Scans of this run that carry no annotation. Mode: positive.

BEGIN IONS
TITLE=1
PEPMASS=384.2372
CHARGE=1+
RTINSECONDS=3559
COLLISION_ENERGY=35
366.178 100
348.257 15
255.174 2
369.060 2
330.379 1
180.984 1
163.120 1
246.226 1
320.292 1
END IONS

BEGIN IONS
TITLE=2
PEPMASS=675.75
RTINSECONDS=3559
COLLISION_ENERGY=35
478.145 100
657.245 78
621.928 47
643.235 36
476.407 34
618.818 30
508.604 24
631.425 21
602.562 19
524.218 19
END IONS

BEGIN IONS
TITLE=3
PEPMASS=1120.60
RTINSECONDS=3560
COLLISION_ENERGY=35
1031.599 100
1030.047 87
1028.428 62
954.041 56
1113.983 30
775.328 30
674.500 19
END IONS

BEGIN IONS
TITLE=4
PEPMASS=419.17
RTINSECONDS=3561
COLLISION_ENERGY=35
401.153 100
369.314 44
351.186 42
404.329 33
400.331 25
297.158 23
149.093 21
355.390 20
388.095 19
352.302 15
END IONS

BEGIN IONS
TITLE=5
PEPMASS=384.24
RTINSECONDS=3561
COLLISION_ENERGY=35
366.175 100
348.310 12
367.244 4
330.271 2
255.127 1
320.065 1
291.120 1
273.234 1
END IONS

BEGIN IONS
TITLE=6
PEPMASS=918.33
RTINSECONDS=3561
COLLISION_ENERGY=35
890.680 100
866.433 89
611.269 51
476.323 33
899.970 23
844.735 18
512.556 17
417.965 16
872.557 15
569.758 15
END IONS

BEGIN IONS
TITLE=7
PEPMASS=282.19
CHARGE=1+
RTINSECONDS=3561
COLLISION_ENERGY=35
235.209 100
219.268 23
202.223 14
236.215 10
234.158 8
264.182 6
218.238 5
240.939 3
268.248 3
250.239 3
END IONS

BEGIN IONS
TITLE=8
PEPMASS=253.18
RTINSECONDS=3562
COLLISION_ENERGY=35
235.101 100
206.987 14
193.187 6
225.173 6
217.067 6
189.108 4
238.126 3
193.953 3
123.028 2
133.030 2
END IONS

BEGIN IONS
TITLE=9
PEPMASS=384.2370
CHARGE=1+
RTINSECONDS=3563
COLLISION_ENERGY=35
366.240 100
348.249 15
330.302 3
367.433 3
163.012 3
273.224 2
320.259 1
343.266 1
END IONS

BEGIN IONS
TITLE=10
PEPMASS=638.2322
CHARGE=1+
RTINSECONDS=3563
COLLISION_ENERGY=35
464.277 100
462.295 67
620.303 54
602.212 10
463.497 9
490.329 6
584.317 6
625.003 4
578.470 3
558.420 2
END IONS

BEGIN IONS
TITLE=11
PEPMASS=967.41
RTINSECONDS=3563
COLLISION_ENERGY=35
668.665 100
935.107 90
895.634 61
664.172 53
931.253 50
502.676 48
924.669 42
357.717 18
861.054 15
504.422 12
END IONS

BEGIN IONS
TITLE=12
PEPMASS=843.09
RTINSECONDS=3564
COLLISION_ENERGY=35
783.367 100
810.010 94
691.179 94
825.362 89
801.175 85
645.511 40
688.466 40
612.491 36
587.303 26
639.439 19
END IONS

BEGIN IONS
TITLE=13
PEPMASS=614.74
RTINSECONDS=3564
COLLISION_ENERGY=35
597.399 100
553.823 19
385.238 18
578.340 17
399.196 16
450.413 16
596.484 15
567.907 15
412.409 11
478.079 11
END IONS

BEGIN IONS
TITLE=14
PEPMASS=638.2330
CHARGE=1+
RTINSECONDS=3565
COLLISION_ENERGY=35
464.410 100
462.308 59
620.280 52
463.323 12
602.389 11
490.386 7
584.327 4
576.450 2
594.368 1
578.186 1
END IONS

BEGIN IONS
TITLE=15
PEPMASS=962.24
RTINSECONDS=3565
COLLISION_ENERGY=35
936.734 100
658.294 61
916.906 48
868.476 28
521.359 24
589.132 21
944.386 19
890.459 17
808.098 14
943.386 13
END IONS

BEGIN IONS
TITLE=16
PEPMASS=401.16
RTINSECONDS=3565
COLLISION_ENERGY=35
383.187 100
369.204 7
351.234 6
247.190 6
341.208 4
167.005 4
331.248 3
371.172 3
330.337 3
217.156 2
END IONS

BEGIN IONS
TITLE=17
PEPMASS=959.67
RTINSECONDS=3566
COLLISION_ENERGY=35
799.148 100
870.472 78
935.850 68
495.303 58
941.285 58
922.713 54
791.314 49
383.377 44
863.087 37
913.255 34
END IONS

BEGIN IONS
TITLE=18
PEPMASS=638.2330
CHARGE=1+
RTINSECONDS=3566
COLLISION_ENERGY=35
465.389 100
621.406 46
463.266 43
464.260 30
462.286 20
620.476 16
603.194 6
490.395 3
561.425 2
630.553 2
END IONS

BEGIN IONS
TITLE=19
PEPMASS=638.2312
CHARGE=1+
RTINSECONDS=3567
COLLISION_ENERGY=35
464.418 100
462.317 47
620.324 43
602.383 8
463.418 5
584.286 4
520.426 1
576.141 1
590.362 1
628.629 1
END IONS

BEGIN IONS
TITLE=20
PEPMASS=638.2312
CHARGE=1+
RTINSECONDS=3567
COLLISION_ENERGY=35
465.319 100
463.302 59
464.334 54
621.413 50
462.519 27
620.605 17
603.542 13
577.555 10
585.395 6
595.255 5
END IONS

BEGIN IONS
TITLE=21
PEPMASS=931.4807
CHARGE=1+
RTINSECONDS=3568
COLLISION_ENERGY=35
913.183 100
884.963 61
894.630 38
874.265 31
898.910 26
751.408 25
693.249 16
831.616 16
902.172 16
727.456 15
END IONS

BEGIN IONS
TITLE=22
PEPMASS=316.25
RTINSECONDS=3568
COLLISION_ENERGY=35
257.157 100
298.188 52
299.153 46
281.156 37
155.132 31
267.220 17
253.267 16
274.995 15
285.080 15
280.015 8
END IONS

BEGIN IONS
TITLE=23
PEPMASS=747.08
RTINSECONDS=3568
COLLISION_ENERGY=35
462.197 100
693.841 74
687.828 69
625.356 64
701.057 63
579.489 57
610.347 54
715.388 53
732.493 52
581.441 48
END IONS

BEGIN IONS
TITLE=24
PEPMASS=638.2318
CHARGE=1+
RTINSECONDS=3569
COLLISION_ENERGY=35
465.289 100
463.358 51
464.343 50
621.309 49
462.370 17
585.128 12
603.189 12
620.460 6
554.381 5
491.131 4
END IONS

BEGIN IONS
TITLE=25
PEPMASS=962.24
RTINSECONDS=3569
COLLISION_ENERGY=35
825.740 100
771.334 96
946.477 83
943.576 75
662.526 64
944.213 64
918.822 60
886.351 52
717.345 44
861.551 35
END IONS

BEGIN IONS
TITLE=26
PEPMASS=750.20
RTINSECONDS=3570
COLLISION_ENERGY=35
712.155 100
718.507 74
659.526 65
672.742 57
714.525 53
702.703 48
719.108 46
637.274 40
704.047 39
717.411 38
END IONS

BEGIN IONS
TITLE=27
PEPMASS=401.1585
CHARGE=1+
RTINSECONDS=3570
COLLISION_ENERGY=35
383.243 100
369.199 9
371.151 6
351.187 5
247.117 4
330.328 4
323.378 3
217.168 2
219.133 2
167.068 2
END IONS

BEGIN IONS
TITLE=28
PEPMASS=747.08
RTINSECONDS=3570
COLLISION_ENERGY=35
728.279 100
705.698 90
717.518 70
703.376 59
408.793 59
431.102 56
602.347 48
434.250 47
496.025 46
578.368 44
END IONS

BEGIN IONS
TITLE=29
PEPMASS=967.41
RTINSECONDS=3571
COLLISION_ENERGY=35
914.312 100
334.262 39
920.307 32
863.357 26
657.552 16
625.375 11
659.277 10
627.569 10
683.461 8
840.989 8
END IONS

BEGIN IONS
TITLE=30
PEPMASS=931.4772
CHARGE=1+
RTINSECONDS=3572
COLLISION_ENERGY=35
884.920 100
913.289 48
898.369 41
761.195 40
842.803 30
899.125 28
580.166 26
798.760 22
643.383 22
524.547 21
END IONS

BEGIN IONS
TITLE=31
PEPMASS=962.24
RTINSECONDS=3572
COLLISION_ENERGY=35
948.489 100
600.362 91
896.006 76
486.262 40
900.555 33
540.709 26
805.818 24
854.230 18
806.838 14
935.796 13
END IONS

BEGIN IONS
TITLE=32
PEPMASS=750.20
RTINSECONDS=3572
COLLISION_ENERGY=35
706.503 100
731.561 86
670.765 84
688.305 78
730.368 67
732.247 54
322.126 46
662.093 45
576.854 42
713.176 38
END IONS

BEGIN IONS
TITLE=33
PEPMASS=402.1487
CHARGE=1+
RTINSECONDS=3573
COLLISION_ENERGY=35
361.158 100
384.328 29
378.411 10
379.057 6
383.442 5
353.074 4
371.152 3
352.223 3
166.966 3
370.004 3
END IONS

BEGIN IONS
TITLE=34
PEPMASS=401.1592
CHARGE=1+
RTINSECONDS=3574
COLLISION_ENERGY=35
361.174 100
384.103 43
378.162 6
378.895 5
370.036 4
372.115 2
370.930 2
289.193 2
374.306 2
385.136 2
END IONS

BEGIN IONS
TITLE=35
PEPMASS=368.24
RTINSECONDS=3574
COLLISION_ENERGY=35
350.187 100
332.288 4
275.275 2
END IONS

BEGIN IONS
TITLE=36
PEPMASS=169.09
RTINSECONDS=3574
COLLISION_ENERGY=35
136.896 100
108.859 2
END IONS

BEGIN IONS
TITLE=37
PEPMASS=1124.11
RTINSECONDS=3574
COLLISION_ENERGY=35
736.910 100
1091.504 58
879.137 41
1105.091 38
851.168 38
667.938 34
548.193 16
518.195 14
651.095 12
1105.878 10
END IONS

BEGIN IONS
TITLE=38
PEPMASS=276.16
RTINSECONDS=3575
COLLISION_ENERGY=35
259.105 100
258.223 6
148.966 5
122.906 4
191.018 4
86.074 3
240.800 3
111.941 2
154.015 1
235.271 1
END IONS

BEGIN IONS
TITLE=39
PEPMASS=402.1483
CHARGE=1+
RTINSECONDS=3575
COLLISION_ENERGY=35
361.112 100
384.206 23
378.207 14
378.969 6
339.175 2
370.035 2
353.158 2
331.280 2
372.227 1
385.122 1
END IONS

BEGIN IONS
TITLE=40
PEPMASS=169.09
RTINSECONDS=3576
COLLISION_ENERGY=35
136.987 100
108.885 2
END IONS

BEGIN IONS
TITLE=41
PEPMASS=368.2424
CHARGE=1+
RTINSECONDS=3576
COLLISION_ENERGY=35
350.251 100
332.292 3
275.116 1
322.289 1
END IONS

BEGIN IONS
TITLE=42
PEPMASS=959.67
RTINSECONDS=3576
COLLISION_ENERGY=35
946.515 100
941.162 71
923.143 54
737.562 53
915.607 34
341.366 27
708.243 16
887.362 13
926.823 9
END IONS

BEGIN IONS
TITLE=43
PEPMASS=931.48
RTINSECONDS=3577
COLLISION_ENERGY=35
913.187 100
840.117 25
877.690 24
898.867 22
887.853 21
894.845 21
550.631 18
883.480 18
762.196 18
554.335 16
END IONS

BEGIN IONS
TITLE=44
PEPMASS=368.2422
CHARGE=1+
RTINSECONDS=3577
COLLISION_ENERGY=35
350.181 100
332.317 3
275.168 1
293.198 1
322.239 1
END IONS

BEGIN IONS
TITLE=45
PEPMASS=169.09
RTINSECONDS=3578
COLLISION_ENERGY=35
136.945 100
109.049 2
153.939 1
END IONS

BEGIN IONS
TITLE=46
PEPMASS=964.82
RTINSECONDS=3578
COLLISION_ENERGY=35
868.984 100
949.820 77
786.673 37
796.095 21
892.727 20
788.731 15
657.678 15
925.237 15
258.045 13
890.848 11
END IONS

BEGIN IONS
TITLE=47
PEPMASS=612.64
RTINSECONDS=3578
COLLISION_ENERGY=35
594.196 100
595.315 38
420.462 29
328.174 24
481.193 23
545.409 21
246.284 20
372.247 20
408.007 20
281.162 19
END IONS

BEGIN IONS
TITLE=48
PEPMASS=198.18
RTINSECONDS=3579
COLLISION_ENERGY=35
97.052 100
151.988 76
82.996 57
121.118 54
106.988 41
72.066 24
94.943 23
100.065 19
163.076 19
128.169 18
END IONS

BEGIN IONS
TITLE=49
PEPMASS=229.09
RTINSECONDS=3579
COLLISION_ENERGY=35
211.076 100
183.108 14
193.061 7
132.994 7
199.052 5
173.047 5
197.147 5
146.955 4
109.033 3
168.961 3
END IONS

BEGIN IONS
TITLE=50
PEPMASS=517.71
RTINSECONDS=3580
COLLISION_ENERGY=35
499.273 100
471.656 37
501.295 30
404.239 30
500.276 30
506.299 25
363.336 21
488.273 20
513.911 20
485.091 18
END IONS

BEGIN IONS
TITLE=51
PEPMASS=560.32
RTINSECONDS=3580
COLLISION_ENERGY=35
543.986 100
503.812 54
517.666 53
510.303 50
524.001 19
528.887 17
END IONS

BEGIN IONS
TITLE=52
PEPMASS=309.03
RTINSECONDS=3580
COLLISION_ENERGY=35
291.199 100
290.221 17
251.176 9
273.113 6
281.153 5
279.117 5
287.150 5
224.183 3
212.997 3
233.085 3
END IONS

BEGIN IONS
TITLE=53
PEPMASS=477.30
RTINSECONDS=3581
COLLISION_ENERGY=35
459.299 100
442.138 64
460.181 46
162.041 22
281.025 21
462.035 15
263.246 15
245.146 13
441.193 8
431.979 8
END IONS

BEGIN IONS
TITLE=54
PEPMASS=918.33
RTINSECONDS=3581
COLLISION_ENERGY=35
611.321 100
853.921 19
899.835 18
729.470 8
894.865 7
819.466 6
904.286 6
836.120 4
790.816 3
450.415 3
END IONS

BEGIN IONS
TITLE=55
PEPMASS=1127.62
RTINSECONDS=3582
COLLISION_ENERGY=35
905.635 100
1057.774 42
1089.036 19
795.475 16
1013.984 15
1014.593 8
1099.212 6
END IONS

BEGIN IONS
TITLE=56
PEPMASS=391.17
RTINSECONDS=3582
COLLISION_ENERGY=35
148.968 100
279.025 84
166.997 59
237.106 53
376.341 53
373.229 39
341.094 16
374.232 16
372.358 13
345.653 10
END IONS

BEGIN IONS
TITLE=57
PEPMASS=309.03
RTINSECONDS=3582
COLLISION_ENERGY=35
291.208 100
268.010 56
273.062 13
251.189 9
249.202 9
194.077 8
299.812 5
161.000 4
163.077 4
127.028 4
END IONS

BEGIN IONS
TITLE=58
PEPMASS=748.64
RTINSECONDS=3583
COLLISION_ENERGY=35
566.050 100
444.130 87
709.526 84
703.192 77
580.070 70
692.579 66
712.274 66
713.694 59
530.091 57
605.110 55
END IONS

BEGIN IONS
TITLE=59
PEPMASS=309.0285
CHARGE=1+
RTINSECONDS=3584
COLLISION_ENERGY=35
291.140 100
268.016 71
290.164 11
273.324 9
300.117 8
251.164 7
249.227 7
294.279 5
263.090 5
182.953 4
END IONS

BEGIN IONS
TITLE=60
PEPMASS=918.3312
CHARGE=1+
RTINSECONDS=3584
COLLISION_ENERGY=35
610.991 100
611.593 36
900.273 27
530.525 23
715.957 12
846.539 12
879.977 12
557.042 11
830.179 11
782.109 10
END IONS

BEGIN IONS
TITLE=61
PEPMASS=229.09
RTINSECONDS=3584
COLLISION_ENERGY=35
211.097 100
214.051 12
77.029 12
193.053 10
222.779 8
217.119 8
175.953 7
146.902 6
185.025 6
201.243 5
END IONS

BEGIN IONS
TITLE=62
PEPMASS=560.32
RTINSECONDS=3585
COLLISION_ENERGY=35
542.204 100
281.258 41
330.296 40
546.448 31
525.039 23
392.305 18
487.478 17
194.154 15
403.401 11
170.977 9
END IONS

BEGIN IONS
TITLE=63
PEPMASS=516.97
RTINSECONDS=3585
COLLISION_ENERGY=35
498.348 100
507.381 78
499.374 62
500.509 33
507.989 27
489.202 24
361.667 22
354.990 21
484.963 18
328.352 17
END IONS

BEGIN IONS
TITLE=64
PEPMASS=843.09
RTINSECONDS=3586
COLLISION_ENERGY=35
810.290 100
788.543 71
532.259 60
824.543 47
529.619 23
627.045 22
675.160 19
659.564 17
624.406 15
757.120 11
END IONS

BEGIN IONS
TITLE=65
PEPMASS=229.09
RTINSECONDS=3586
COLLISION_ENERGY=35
211.105 100
183.096 10
200.975 7
220.000 6
151.091 5
76.876 5
173.062 5
147.162 5
163.100 4
155.064 4
END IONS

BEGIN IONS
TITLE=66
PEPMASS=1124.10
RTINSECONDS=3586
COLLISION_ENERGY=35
861.452 100
961.077 76
1110.215 65
1049.626 19
1035.936 18
1061.086 16
792.877 16
END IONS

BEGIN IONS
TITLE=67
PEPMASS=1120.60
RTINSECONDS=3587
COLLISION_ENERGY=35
1104.850 100
962.249 50
717.568 9
1004.665 9
497.055 6
END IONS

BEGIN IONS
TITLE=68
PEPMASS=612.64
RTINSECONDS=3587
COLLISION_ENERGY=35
594.443 100
412.440 40
405.385 38
476.366 37
477.154 33
360.020 30
485.706 29
327.341 29
372.155 26
407.231 25
END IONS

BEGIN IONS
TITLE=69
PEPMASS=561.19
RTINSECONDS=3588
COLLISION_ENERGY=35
542.922 100
512.732 86
530.788 68
434.500 65
514.050 59
425.088 52
547.451 47
506.602 47
328.353 47
443.280 44
END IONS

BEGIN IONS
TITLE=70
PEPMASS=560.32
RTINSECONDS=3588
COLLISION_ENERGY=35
542.150 100
535.308 63
482.481 39
475.313 33
462.206 33
514.999 28
325.279 23
493.491 22
524.127 21
498.892 20
END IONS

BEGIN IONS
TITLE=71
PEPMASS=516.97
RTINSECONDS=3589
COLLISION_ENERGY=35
498.271 100
499.028 71
402.773 39
508.826 30
404.330 27
473.478 24
471.192 21
446.478 18
355.221 18
442.275 17
END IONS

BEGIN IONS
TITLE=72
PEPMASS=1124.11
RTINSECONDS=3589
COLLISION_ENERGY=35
957.763 100
1002.637 59
1105.351 46
398.964 40
627.561 36
1048.262 36
992.939 30
932.510 29
1091.930 26
1106.456 23
END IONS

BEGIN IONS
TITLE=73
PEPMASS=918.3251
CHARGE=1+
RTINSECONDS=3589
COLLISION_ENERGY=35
612.336 100
838.971 62
736.664 37
860.595 34
851.147 29
861.334 22
828.802 22
751.718 18
576.144 18
611.367 15
END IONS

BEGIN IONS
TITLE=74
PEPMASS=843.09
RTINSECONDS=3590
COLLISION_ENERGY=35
824.215 100
819.606 95
827.530 81
833.767 79
825.101 58
418.953 57
681.290 54
634.277 50
699.400 50
798.524 43
END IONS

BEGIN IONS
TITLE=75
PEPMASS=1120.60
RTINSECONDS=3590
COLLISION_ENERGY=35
1102.790 100
805.065 60
890.293 32
END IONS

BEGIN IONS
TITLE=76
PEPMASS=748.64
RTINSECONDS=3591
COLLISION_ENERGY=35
678.790 100
730.586 82
478.390 44
601.542 41
480.175 33
560.190 26
686.081 21
713.841 20
716.419 20
650.132 16
END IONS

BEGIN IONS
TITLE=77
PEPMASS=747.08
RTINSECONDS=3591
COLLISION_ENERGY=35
621.695 100
710.395 97
414.292 80
737.218 72
702.570 71
415.043 66
729.062 66
615.244 63
730.351 60
671.349 53
END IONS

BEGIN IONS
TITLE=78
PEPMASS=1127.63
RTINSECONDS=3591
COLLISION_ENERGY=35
1065.574 100
725.043 27
1062.305 24
1063.362 21
940.871 20
502.039 16
1067.663 12
941.718 10
430.329 9
613.252 9
END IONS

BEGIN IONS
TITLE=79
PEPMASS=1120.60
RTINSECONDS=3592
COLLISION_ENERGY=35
1105.680 100
481.030 38
593.941 38
563.385 16
END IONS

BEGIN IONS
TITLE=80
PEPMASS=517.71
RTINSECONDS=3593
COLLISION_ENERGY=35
499.083 100
472.081 74
363.040 66
458.517 66
489.862 65
403.369 55
509.448 50
504.401 48
474.445 45
476.651 39
END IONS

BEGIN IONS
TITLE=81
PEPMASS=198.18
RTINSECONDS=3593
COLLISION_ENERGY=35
97.025 100
180.076 81
68.952 61
120.963 55
94.891 42
106.985 41
113.859 36
108.976 35
157.015 33
86.105 32
END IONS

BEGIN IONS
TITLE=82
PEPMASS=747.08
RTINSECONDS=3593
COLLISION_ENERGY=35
710.520 100
579.317 45
415.360 44
651.389 31
729.438 30
531.438 26
515.918 25
540.068 21
413.705 19
466.371 18
END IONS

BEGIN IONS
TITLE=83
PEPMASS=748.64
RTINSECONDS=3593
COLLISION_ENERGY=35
660.978 100
716.774 31
297.307 29
658.146 21
314.046 16
731.649 16
END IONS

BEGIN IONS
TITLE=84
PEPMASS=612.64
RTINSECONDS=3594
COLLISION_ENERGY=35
594.221 100
574.417 54
595.470 45
576.423 22
604.069 19
568.464 16
544.833 14
528.096 14
369.916 13
460.111 13
END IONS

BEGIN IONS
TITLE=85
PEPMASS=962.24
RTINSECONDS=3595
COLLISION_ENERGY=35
859.653 100
489.484 73
811.263 59
372.659 33
317.980 29
785.243 24
350.359 12
END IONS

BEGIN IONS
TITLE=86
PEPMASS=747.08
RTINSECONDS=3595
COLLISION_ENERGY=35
728.802 100
386.370 54
683.518 53
653.915 49
711.132 48
379.174 44
514.083 32
703.962 27
414.414 27
729.661 21
END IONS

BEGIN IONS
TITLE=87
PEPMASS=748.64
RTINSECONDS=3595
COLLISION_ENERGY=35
713.078 100
730.260 95
516.104 85
731.248 79
617.572 72
500.074 66
657.387 64
725.720 59
405.018 52
736.749 49
END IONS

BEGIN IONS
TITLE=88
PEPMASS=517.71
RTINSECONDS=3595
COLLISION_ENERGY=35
499.424 100
485.082 34
356.328 32
481.497 29
494.869 29
509.045 27
277.841 25
500.196 20
404.283 19
507.957 17
END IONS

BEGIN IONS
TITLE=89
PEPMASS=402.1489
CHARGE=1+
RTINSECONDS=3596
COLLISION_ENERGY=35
361.123 100
378.924 11
378.032 6
374.225 4
384.409 4
219.079 3
341.295 2
371.174 2
370.204 2
247.959 2
END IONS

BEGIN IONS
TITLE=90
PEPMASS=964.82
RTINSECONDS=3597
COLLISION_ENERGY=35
795.090 100
906.445 71
929.117 57
331.052 47
628.459 42
893.806 38
635.627 31
946.295 27
775.053 27
867.137 21
END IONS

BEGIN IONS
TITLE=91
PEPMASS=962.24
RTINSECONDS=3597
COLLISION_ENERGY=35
862.956 100
917.878 67
809.490 62
872.695 31
927.348 31
793.182 29
944.795 26
738.034 22
478.685 17
736.959 16
END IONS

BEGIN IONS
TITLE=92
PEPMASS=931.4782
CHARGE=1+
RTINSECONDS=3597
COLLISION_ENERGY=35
406.787 100
887.766 77
804.970 66
839.264 45
657.429 33
END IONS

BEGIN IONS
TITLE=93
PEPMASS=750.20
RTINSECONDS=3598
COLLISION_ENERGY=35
671.599 100
700.411 61
379.699 58
712.494 46
704.722 41
599.464 39
397.035 37
731.195 37
717.848 35
367.361 34
END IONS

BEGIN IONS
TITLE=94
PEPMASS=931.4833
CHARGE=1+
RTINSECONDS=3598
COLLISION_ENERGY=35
592.469 100
912.867 67
689.489 61
763.989 45
914.725 37
589.615 36
885.385 33
850.715 25
913.700 19
END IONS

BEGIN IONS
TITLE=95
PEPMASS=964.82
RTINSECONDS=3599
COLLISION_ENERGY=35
694.976 100
532.864 71
805.689 60
907.254 49
832.290 38
738.681 33
END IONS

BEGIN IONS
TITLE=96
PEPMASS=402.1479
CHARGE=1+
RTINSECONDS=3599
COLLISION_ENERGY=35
361.156 100
384.299 10
356.209 6
386.308 5
366.169 4
385.046 4
339.196 4
371.308 4
218.950 3
335.314 3
END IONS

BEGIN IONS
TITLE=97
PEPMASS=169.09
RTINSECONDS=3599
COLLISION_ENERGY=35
136.934 100
108.979 2
153.930 1
151.004 1
END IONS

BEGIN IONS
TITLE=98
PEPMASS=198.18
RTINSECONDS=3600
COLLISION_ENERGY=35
96.958 100
113.845 61
80.887 29
92.953 29
163.024 25
111.075 24
152.123 23
166.043 23
106.966 22
125.141 22
END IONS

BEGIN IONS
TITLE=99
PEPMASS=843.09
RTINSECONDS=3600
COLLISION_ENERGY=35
824.495 100
825.329 68
243.965 57
774.793 57
809.933 44
624.311 34
300.135 34
534.665 33
610.077 29
426.394 28
END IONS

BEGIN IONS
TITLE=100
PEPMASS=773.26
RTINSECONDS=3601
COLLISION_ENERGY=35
459.330 100
441.285 30
755.234 13
745.489 10
727.595 8
597.176 5
600.904 4
754.456 4
341.111 3
241.208 3
END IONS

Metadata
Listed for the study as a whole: food metagenome, blank sample
Mass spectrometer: LTQ-FT (Thermo Fisher Scientific)
Sample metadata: organism: food metagenome; food: Pork sausage Vienna
Study: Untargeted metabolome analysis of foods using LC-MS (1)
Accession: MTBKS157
